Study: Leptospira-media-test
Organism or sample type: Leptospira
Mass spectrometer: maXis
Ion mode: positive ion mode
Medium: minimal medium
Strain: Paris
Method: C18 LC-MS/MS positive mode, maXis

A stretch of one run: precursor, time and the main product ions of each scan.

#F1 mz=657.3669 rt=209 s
# mass,rel_int (%)
657.263,2
657.367,100

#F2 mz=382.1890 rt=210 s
# mass,rel_int (%)
305.159,19
331.174,21
382.188,100

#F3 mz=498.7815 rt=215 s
# mass,rel_int (%)
133.085,100
251.085,33
305.157,62
349.184,64
393.206,61
476.234,88

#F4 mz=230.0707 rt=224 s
# mass,rel_int (%)
77.039,5
95.051,8
100.992,3
105.034,100
106.037,8
119.002,4
145.019,2
149.060,84
150.062,5
160.992,10
163.027,4
179.002,33
180.001,2
181.048,3
197.013,42
198.018,4
215.023,69

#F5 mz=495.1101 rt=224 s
# mass,rel_int (%)
160.992,6
179.002,14
181.037,4
197.012,26
215.023,39
216.027,5
233.034,4
249.045,9
267.055,67
268.060,7
285.021,12
285.066,100
286.069,13
287.015,4
303.031,48
304.036,8
305.028,13
459.132,7

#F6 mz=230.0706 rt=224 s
# mass,rel_int (%)
77.037,3
95.052,7
105.034,100
106.039,5
119.004,4
145.018,3
149.060,73
150.064,7
160.992,3
179.002,11
197.014,16
215.023,42
216.028,6

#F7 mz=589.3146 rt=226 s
# mass,rel_int (%)
89.060,5
95.050,1
133.088,6
177.111,2
217.107,3
243.124,1
261.133,3
305.157,3
349.185,5
393.210,5
394.211,1
437.237,6
481.264,2
586.304,37
586.806,27
587.305,9
587.810,3
589.312,100

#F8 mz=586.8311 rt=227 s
# mass,rel_int (%)
89.060,62
133.086,100
134.089,19
137.062,14
155.069,23
173.081,17
177.110,33
239.150,17
243.123,14
261.132,34
287.149,13
305.156,32
349.180,40
350.193,13
393.209,39
437.237,55
481.261,31
525.298,17

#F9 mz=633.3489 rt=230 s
# mass,rel_int (%)
89.060,17
133.086,28
177.115,6
261.131,6
287.152,6
305.157,11
349.183,9
393.210,18
437.235,16
481.260,9
525.289,10
569.306,4
608.327,4
608.825,4
630.331,100
630.829,66
631.334,32
631.835,11

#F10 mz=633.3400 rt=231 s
# mass,rel_int (%)
89.061,5
133.085,10
177.112,3
199.094,2
217.104,2
243.121,2
261.130,3
305.159,4
349.184,4
393.208,3
437.237,5
481.263,3
608.312,2
630.329,32
630.830,21
631.329,10
631.828,3
633.338,100

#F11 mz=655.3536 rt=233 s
# mass,rel_int (%)
89.061,5
133.086,12
177.115,4
199.099,2
261.134,2
305.158,3
349.184,5
393.211,4
437.233,5
481.262,5
482.264,2
525.283,2
630.330,2
652.343,29
652.843,20
653.347,8
653.849,4
655.351,100

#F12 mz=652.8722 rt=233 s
# mass,rel_int (%)
89.061,30
111.046,11
131.070,12
133.086,100
177.112,29
217.104,12
261.131,15
287.151,12
305.164,16
331.176,15
349.182,25
350.184,11
393.208,49
437.235,42
439.246,11
481.264,32
482.263,10
525.289,12

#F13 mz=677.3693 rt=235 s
# mass,rel_int (%)
89.062,5
133.086,9
217.099,2
261.130,2
305.159,4
349.186,4
393.211,3
437.237,7
438.240,2
481.259,5
525.291,3
569.306,2
652.343,2
674.354,24
674.860,16
675.358,7
675.867,3
677.363,100

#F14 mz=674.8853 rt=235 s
# mass,rel_int (%)
89.061,55
111.043,15
133.086,100
155.069,13
177.115,43
199.098,14
261.131,23
287.147,14
305.159,19
331.176,13
349.185,27
393.209,25
437.237,25
438.238,12
481.263,41
525.285,20
569.311,12
613.344,15

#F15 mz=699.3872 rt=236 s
# mass,rel_int (%)
89.061,6
131.074,2
133.085,15
177.112,5
243.125,2
261.133,2
349.182,3
393.212,5
437.237,4
481.264,4
482.263,3
525.288,4
569.326,2
696.369,29
696.871,18
697.372,12
697.868,4
699.377,100

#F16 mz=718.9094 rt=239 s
# mass,rel_int (%)
89.061,61
107.075,13
133.086,100
177.114,48
221.140,11
239.151,17
261.132,14
287.150,17
305.159,35
349.185,22
375.206,13
393.211,36
394.216,13
437.239,56
481.267,31
525.291,36
569.307,17
613.356,11

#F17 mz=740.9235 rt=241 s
# mass,rel_int (%)
89.059,33
131.070,36
133.086,100
155.073,18
177.114,37
261.132,19
305.160,26
393.207,21
437.234,27
481.263,45
525.294,21

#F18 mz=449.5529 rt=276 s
# mass,rel_int (%)
179.000,8
197.013,26
215.021,36
261.113,7
447.292,100

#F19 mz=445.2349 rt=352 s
# mass,rel_int (%)
120.966,6
136.931,12
154.942,9
172.954,8
190.964,7
195.004,12
228.979,12
246.990,9
285.244,66
308.945,26
325.239,7
326.957,11
364.970,12
387.188,12
405.200,100
406.206,11
421.167,34
439.176,36

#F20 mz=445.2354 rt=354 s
# mass,rel_int (%)
154.944,6
172.953,6
195.003,16
210.970,5
228.981,12
246.991,8
270.931,6
285.244,54
286.250,8
308.945,25
325.236,5
326.953,8
387.194,15
405.202,100
406.202,7
421.166,24
439.177,21
440.183,10

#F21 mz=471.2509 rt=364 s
# mass,rel_int (%)
154.943,5
172.955,5
195.005,10
210.969,6
228.979,12
246.988,5
308.941,7
311.259,57
312.263,9
326.958,4
351.253,10
413.207,13
429.168,10
431.218,92
432.218,11
447.183,100
448.185,21
465.194,12

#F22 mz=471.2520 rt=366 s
# mass,rel_int (%)
120.968,9
195.000,11
228.980,6
299.256,6
308.942,7
311.258,54
312.256,6
413.201,6
429.173,7
431.217,100
432.222,15
447.186,28
448.187,8
465.195,7

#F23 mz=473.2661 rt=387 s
# mass,rel_int (%)
120.967,6
172.953,5
195.003,9
210.968,7
228.980,8
308.946,21
313.275,54
314.275,11
326.955,6
353.266,5
364.973,10
415.223,12
433.233,100
434.238,15
449.198,32
450.200,8
467.208,25
468.212,5

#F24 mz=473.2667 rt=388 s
# mass,rel_int (%)
190.963,8
195.003,14
228.980,10
246.989,7
270.931,6
290.937,6
308.946,24
313.275,64
314.277,10
326.954,7
364.972,10
415.224,15
433.233,100
434.238,13
449.198,41
450.203,10
467.210,23
468.210,8

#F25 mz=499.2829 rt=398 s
# mass,rel_int (%)
120.967,8
195.003,12
228.978,11
308.945,10
339.223,8
339.290,44
340.291,6
364.970,6
379.285,6
419.189,7
441.240,12
457.205,10
459.249,96
460.253,16
475.215,100
476.217,28
477.218,5
493.222,11

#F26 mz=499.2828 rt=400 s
# mass,rel_int (%)
120.967,9
195.004,10
210.967,4
228.980,7
308.945,10
339.220,5
339.290,51
340.294,9
364.972,4
379.284,7
441.241,12
457.205,9
459.250,100
460.253,13
475.214,88
476.219,23
477.214,4
493.221,8

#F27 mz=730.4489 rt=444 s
# mass,rel_int (%)
89.058,5
133.087,9
283.266,30
284.265,7
393.209,4
481.269,5
727.427,11
728.445,4
730.441,100

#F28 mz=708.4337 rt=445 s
# mass,rel_int (%)
89.060,4
133.088,7
283.263,27
284.272,8
705.424,16
705.916,10
706.427,7
708.427,100

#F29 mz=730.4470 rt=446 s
# mass,rel_int (%)
89.061,4
133.084,8
155.072,4
177.113,7
283.264,39
284.264,8
287.152,6
419.225,4
727.434,17
727.931,17
728.433,10
728.910,5
730.441,100

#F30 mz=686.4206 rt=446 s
# mass,rel_int (%)
89.060,9
133.086,10
283.263,44
284.270,7
683.400,9
683.893,6
684.421,10
686.412,100

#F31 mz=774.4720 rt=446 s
# mass,rel_int (%)
89.061,3
133.085,9
177.109,5
283.264,30
284.264,5
393.214,3
771.452,17
771.952,11
772.463,5
772.960,4
774.465,100

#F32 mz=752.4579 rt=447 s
# mass,rel_int (%)
89.061,6
133.087,8
177.116,5
283.265,49
284.269,9
437.242,4
481.267,3
749.448,13
749.947,13
750.451,9
750.943,6
752.454,100

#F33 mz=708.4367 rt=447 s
# mass,rel_int (%)
89.062,4
133.089,13
137.063,4
283.264,40
284.270,9
705.421,15
705.919,10
706.913,5
708.427,100

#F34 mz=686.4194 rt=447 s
# mass,rel_int (%)
89.061,5
133.087,8
221.142,4
283.262,39
284.270,7
309.284,4
642.389,4
683.407,17
683.909,12
684.413,7
686.414,100

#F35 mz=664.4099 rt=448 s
# mass,rel_int (%)
133.087,19
283.264,100
284.267,36
339.291,10
622.034,15
661.388,36
661.895,24
662.389,19

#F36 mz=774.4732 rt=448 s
# mass,rel_int (%)
87.044,3
89.061,6
133.086,11
144.076,4
177.113,7
283.265,52
284.266,13
287.150,5
375.205,3
393.208,5
437.231,4
708.440,3
749.442,3
771.457,12
771.958,12
772.455,7
774.464,100

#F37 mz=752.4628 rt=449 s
# mass,rel_int (%)
87.045,2
89.060,5
131.070,3
133.085,6
155.070,2
177.117,2
283.265,40
284.268,8
285.269,2
309.277,2
331.175,3
393.212,2
437.235,3
749.446,12
749.943,12
750.453,5
750.958,3
752.453,100

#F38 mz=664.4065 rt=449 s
# mass,rel_int (%)
133.085,14
134.094,4
177.110,4
239.235,4
283.264,60
284.271,17
305.149,4
309.282,4
339.288,4
481.269,4
622.029,11
661.392,13
661.900,8
662.400,7
664.401,100

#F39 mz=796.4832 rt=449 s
# mass,rel_int (%)
89.059,4
133.088,8
175.092,2
177.113,3
283.265,44
284.268,9
305.158,3
393.207,2
481.270,3
525.288,4
569.322,2
729.937,2
752.462,2
793.479,14
793.973,14
794.474,9
794.566,2
796.477,100

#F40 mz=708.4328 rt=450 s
# mass,rel_int (%)
83.085,2
89.061,6
133.087,9
177.114,4
217.107,2
277.094,2
283.264,45
284.266,8
309.286,2
393.215,2
437.238,2
481.261,2
620.382,2
705.420,15
705.920,15
706.421,6
706.915,3
708.430,100

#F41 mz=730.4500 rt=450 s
# mass,rel_int (%)
89.061,3
133.086,6
177.114,3
261.131,1
283.264,41
284.271,5
305.155,1
309.277,2
331.174,2
375.202,3
393.211,2
437.236,2
686.411,1
727.430,10
727.937,10
728.429,5
728.933,4
730.442,100

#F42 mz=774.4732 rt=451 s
# mass,rel_int (%)
87.045,3
89.060,6
133.087,11
177.115,5
217.105,2
261.128,2
283.264,52
284.268,11
419.226,2
507.274,2
525.286,4
641.322,2
752.454,3
771.461,15
771.954,14
772.461,7
772.960,3
774.466,100

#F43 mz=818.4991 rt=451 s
# mass,rel_int (%)
89.063,3
133.085,13
239.154,2
261.133,2
283.264,48
284.267,12
289.161,2
331.178,3
349.189,3
437.241,3
463.253,2
525.281,3
730.931,2
815.489,15
815.991,11
816.493,6
816.977,4
818.493,100

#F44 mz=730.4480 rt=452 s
# mass,rel_int (%)
89.061,4
99.043,1
133.087,11
134.090,2
177.111,5
261.134,2
283.265,56
284.267,10
285.271,2
287.151,3
309.273,2
419.228,1
481.263,2
705.422,2
727.436,17
727.936,10
728.431,4
730.440,100

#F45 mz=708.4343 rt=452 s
# mass,rel_int (%)
89.060,3
111.044,2
133.087,7
177.112,5
283.264,64
284.267,14
287.148,2
305.160,2
309.278,4
419.230,2
437.233,3
481.268,2
525.291,2
705.417,15
705.920,15
706.425,6
706.929,2
708.428,100

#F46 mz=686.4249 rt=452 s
# mass,rel_int (%)
89.060,7
131.068,2
133.086,10
155.070,2
177.113,3
283.176,2
283.264,45
284.265,8
285.273,2
309.278,4
331.172,2
437.235,2
553.269,2
664.730,2
683.409,14
683.908,7
684.415,8
686.415,100

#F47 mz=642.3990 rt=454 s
# mass,rel_int (%)
89.060,5
95.087,4
133.086,15
134.091,4
155.073,5
175.098,4
177.113,4
199.098,4
283.263,79
284.268,17
285.273,4
309.282,14
310.282,4
639.383,24
639.886,18
640.384,7
640.889,7
642.390,100

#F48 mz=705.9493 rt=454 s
# mass,rel_int (%)
89.060,10
111.046,4
131.069,4
133.086,21
175.096,4
177.112,5
221.143,4
239.237,6
283.264,100
284.268,17
291.232,3
309.283,6
327.205,4
375.198,4
393.213,4
419.222,3
437.239,4
644.005,4

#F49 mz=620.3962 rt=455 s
# mass,rel_int (%)
283.264,17
289.945,6
331.953,9
351.960,8
393.971,19
395.966,4
413.980,13
415.973,13
455.989,19
457.984,5
475.996,20
477.991,42
478.988,5
540.008,100
541.005,10
558.018,38
617.370,4
617.871,4

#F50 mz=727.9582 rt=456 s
# mass,rel_int (%)
89.060,10
133.088,22
283.264,100
284.267,25
309.274,4
437.241,5
499.364,3
724.428,4

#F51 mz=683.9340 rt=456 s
# mass,rel_int (%)
89.060,9
99.046,4
133.085,24
177.111,4
239.237,4
269.140,4
283.264,100
284.266,19
309.281,13
437.240,4
680.401,7
681.067,4

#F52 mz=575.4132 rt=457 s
# mass,rel_int (%)
283.263,13
311.294,2
573.336,3
573.850,2
575.413,100

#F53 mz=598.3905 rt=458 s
# mass,rel_int (%)
89.061,15
133.088,23
239.241,9
283.266,100
284.268,14
305.162,7
309.277,20
393.210,8
576.676,8
595.353,17
595.856,9
596.352,15

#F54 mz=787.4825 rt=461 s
# mass,rel_int (%)
89.061,10
133.088,11
177.114,8
283.266,8
309.280,56
310.284,11
311.294,9
375.206,4
393.210,5
784.468,14
784.972,17
787.474,100

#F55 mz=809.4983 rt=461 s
# mass,rel_int (%)
133.088,7
177.115,9
181.087,4
283.261,4
309.282,62
310.281,19
311.297,5
313.165,4
619.310,4
806.483,14
806.975,9
807.480,9
809.488,100

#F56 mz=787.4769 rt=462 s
# mass,rel_int (%)
89.060,8
133.088,13
137.059,4
177.114,6
265.259,5
283.267,5
309.279,59
310.284,15
311.257,4
311.293,5
481.267,4
664.398,5
752.457,6
752.951,7
784.458,13
784.974,14
785.468,8
787.476,100

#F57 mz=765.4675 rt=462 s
# mass,rel_int (%)
133.086,14
155.070,5
177.114,5
283.266,5
309.283,68
310.283,14
311.299,13
393.215,5
481.260,8
730.932,7
737.944,5
762.453,15
762.958,14
763.457,7
765.460,100

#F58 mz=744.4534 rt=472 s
# mass,rel_int (%)
133.083,6
309.281,5
311.296,39
603.545,8
741.440,6
742.453,6
744.457,100

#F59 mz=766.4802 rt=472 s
# mass,rel_int (%)
311.294,27
312.295,7
764.459,5
766.472,100

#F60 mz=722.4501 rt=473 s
# mass,rel_int (%)
133.087,8
297.279,6
311.296,39
312.298,15
313.307,5
578.529,21
693.930,5
719.445,9
719.938,5
722.444,100

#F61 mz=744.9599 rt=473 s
# mass,rel_int (%)
133.087,7
311.296,40
603.532,8
715.438,7
741.440,6
742.449,7
743.455,8
744.959,100

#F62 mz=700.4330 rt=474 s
# mass,rel_int (%)
133.086,5
184.076,5
311.297,50
312.297,12
331.174,4
697.425,5
698.428,4
700.431,100

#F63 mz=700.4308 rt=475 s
# mass,rel_int (%)
89.060,7
133.089,8
311.296,41
312.296,9
393.211,6
697.435,4
697.925,11
698.410,4
700.431,100

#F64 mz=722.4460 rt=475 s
# mass,rel_int (%)
133.088,6
311.297,21
312.302,5
577.525,4
578.524,18
579.531,4
719.434,8
719.928,6
722.444,100

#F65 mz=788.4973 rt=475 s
# mass,rel_int (%)
89.061,7
133.089,28
311.296,100
312.303,8
481.273,13
525.285,9
785.476,9
785.973,13
786.476,8

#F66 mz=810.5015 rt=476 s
# mass,rel_int (%)
177.111,6
311.297,35
312.298,9
807.488,11
807.998,11
810.495,100

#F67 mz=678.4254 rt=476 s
# mass,rel_int (%)
133.085,6
311.295,38
312.298,15
437.238,5
675.412,8
678.416,100

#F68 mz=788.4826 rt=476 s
# mass,rel_int (%)
89.067,3
133.087,7
177.112,4
311.294,31
312.297,6
481.262,4
722.441,3
785.470,6
785.971,4
786.468,3
788.483,100

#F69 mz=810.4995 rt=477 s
# mass,rel_int (%)
89.059,4
133.087,6
177.112,4
311.298,38
312.299,9
481.268,4
525.290,5
807.487,11
807.987,6
808.464,4
810.495,100

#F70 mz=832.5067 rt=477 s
# mass,rel_int (%)
89.057,4
133.085,11
311.297,35
312.299,8
349.183,4
482.258,4
525.289,4
829.042,4
829.496,7
829.991,4
830.511,4
830.999,3
832.512,100

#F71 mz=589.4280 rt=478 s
# mass,rel_int (%)
311.297,7
589.429,100

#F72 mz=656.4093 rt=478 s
# mass,rel_int (%)
89.060,5
133.085,7
155.075,5
311.297,45
312.302,11
380.320,5
397.340,5
636.711,7
653.387,13
653.899,5
656.404,100

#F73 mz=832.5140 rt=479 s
# mass,rel_int (%)
89.062,2
133.089,14
177.111,3
311.297,36
312.302,7
393.203,3
551.305,2
810.499,3
821.520,2
829.502,4
829.998,7
830.512,6
831.013,2
832.511,100

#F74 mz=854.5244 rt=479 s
# mass,rel_int (%)
89.059,4
133.085,12
177.112,5
311.295,44
312.297,8
349.175,3
437.235,5
481.257,3
525.303,4
766.465,3
851.513,9
852.011,9
852.535,5
854.522,100
